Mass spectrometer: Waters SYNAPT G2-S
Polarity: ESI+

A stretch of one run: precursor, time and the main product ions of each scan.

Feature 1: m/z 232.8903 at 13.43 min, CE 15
BEGIN PEAKS
100.993:49
118.921:51
131.973:36
132.903:54
132.941:38
132.971:51
149.910:49
152.995:49
154.934:100
170.069:87
170.900:56
175.920:38
179.103:46
179.110:59
179.223:36
195.063:56
END PEAKS

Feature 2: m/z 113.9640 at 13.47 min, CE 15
BEGIN PEAKS
104.647:44
104.683:100
107.198:42
END PEAKS

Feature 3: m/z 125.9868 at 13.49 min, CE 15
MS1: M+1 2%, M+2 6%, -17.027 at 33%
BEGIN PEAKS
124.713:100
END PEAKS

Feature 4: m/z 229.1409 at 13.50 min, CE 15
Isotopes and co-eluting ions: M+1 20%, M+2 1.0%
BEGIN PEAKS
117.057:6
132.840:7
146.923:6
150.911:4
150.950:9
156.079:8
159.069:72
173.930:6
174.129:7
215.141:5
222.859:100
229.143:10
END PEAKS

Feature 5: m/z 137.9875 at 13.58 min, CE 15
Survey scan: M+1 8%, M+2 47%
BEGIN PEAKS
100.957:66
108.135:100
125.080:43
128.028:60
END PEAKS

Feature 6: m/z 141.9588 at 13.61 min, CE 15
BEGIN PEAKS
100.956:70
103.061:100
104.962:65
END PEAKS

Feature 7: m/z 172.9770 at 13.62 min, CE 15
BEGIN PEAKS
100.932:39
100.935:100
112.922:38
112.957:41
119.087:43
130.942:52
END PEAKS

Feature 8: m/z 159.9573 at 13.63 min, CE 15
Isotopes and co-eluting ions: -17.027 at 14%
BEGIN PEAKS
101.839:63
121.956:100
END PEAKS

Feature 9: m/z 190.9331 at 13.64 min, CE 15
BEGIN PEAKS
107.050:100
109.967:25
113.965:61
130.967:53
144.869:36
END PEAKS

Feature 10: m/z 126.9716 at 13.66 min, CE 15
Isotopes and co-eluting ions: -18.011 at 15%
BEGIN PEAKS
100.913:100
101.801:38
102.056:42
106.380:42
109.283:65
109.994:65
110.256:48
113.836:55
117.577:60
118.615:65
121.216:73
END PEAKS

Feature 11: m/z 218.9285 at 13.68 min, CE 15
BEGIN PEAKS
107.048:31
109.066:56
117.953:26
118.920:40
128.062:47
130.926:100
131.083:29
137.926:35
139.019:29
140.940:41
141.068:49
141.969:27
150.962:29
151.863:35
158.973:60
161.098:31
161.176:55
167.093:35
178.885:44
180.958:35
END PEAKS

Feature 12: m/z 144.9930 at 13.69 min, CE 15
BEGIN PEAKS
101.556:77
133.981:100
END PEAKS

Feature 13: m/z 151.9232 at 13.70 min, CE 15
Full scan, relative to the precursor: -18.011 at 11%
BEGIN PEAKS
112.970:61
113.965:100
128.057:36
END PEAKS

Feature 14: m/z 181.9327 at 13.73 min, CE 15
BEGIN PEAKS
100.932:100
100.956:59
100.960:82
111.985:89
113.962:40
END PEAKS

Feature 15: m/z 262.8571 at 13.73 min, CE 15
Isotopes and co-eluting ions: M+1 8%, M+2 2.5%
BEGIN PEAKS
132.903:11
133.913:20
135.909:6
138.887:5
150.915:8
151.916:6
151.923:34
153.916:5
251.051:100
END PEAKS

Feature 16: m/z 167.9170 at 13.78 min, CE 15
BEGIN PEAKS
112.955:100
126.029:59
141.056:66
END PEAKS

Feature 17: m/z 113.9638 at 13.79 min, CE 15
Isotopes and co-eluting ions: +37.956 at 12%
BEGIN PEAKS
103.403:64
106.666:100
END PEAKS

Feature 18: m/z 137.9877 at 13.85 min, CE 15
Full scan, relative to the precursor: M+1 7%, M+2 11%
BEGIN PEAKS
106.910:68
115.882:53
130.883:100
END PEAKS

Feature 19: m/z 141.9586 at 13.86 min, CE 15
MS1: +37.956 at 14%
BEGIN PEAKS
134.886:100
END PEAKS

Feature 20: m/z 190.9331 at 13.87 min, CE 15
BEGIN PEAKS
107.049:100
107.071:45
110.973:44
111.969:22
135.048:23
137.071:18
142.965:51
151.953:32
168.927:48
END PEAKS

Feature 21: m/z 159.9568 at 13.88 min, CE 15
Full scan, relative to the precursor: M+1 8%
BEGIN PEAKS
121.958:100
END PEAKS

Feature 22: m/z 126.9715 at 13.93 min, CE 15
BEGIN PEAKS
100.044:94
103.736:100
108.009:69
END PEAKS

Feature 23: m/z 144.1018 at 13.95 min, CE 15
BEGIN PEAKS
106.231:43
144.103:100
END PEAKS

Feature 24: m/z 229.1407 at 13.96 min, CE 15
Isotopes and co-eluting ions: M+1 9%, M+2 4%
BEGIN PEAKS
100.915:28
116.954:45
117.936:21
126.883:25
130.925:33
130.943:19
131.897:24
132.902:47
134.898:19
137.887:20
146.873:52
148.911:55
148.922:33
149.910:45
150.915:28
167.919:20
168.922:35
170.862:20
173.928:100
186.904:32
191.937:21
196.850:31
200.813:36
203.829:24
204.830:55
229.140:53
END PEAKS

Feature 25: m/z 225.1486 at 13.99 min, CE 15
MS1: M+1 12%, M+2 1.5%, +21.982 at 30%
BEGIN PEAKS
100.931:35
110.070:22
111.848:22
111.893:18
114.837:27
115.074:29
120.880:37
128.099:29
128.915:39
132.902:33
132.907:41
134.094:18
137.964:27
145.930:17
148.925:31
149.906:35
150.913:48
151.911:18
157.075:17
161.918:20
167.004:42
174.905:17
177.030:17
177.092:41
186.936:20
190.932:78
207.147:55
225.148:100
END PEAKS

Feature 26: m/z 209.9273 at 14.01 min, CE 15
BEGIN PEAKS
101.942:39
103.956:57
104.959:37
111.891:49
116.952:100
120.954:35
132.906:29
137.059:51
144.903:39
151.056:29
167.918:37
168.919:65
169.911:27
191.932:33
END PEAKS

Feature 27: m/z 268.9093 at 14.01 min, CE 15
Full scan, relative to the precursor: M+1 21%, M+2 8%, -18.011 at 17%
BEGIN PEAKS
125.021:23
127.101:21
128.873:20
130.909:21
132.902:53
132.930:22
132.983:18
133.915:23
135.917:20
140.859:22
142.942:27
143.083:18
148.921:44
150.189:23
150.915:23
164.806:18
166.934:100
167.067:41
168.923:22
169.890:19
170.037:21
189.092:34
195.910:19
210.875:35
210.922:27
219.920:40
229.956:23
258.763:26
END PEAKS

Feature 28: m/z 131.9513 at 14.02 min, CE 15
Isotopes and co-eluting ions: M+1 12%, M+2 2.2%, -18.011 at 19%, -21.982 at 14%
BEGIN PEAKS
114.560:100
END PEAKS

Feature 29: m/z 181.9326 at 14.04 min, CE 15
BEGIN PEAKS
106.949:53
113.963:67
117.151:65
132.870:71
139.989:53
151.023:65
151.910:100
156.811:37
179.170:71
END PEAKS

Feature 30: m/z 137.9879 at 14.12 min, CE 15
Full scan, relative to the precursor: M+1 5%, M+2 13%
BEGIN PEAKS
100.958:88
114.941:56
129.146:76
132.895:100
END PEAKS
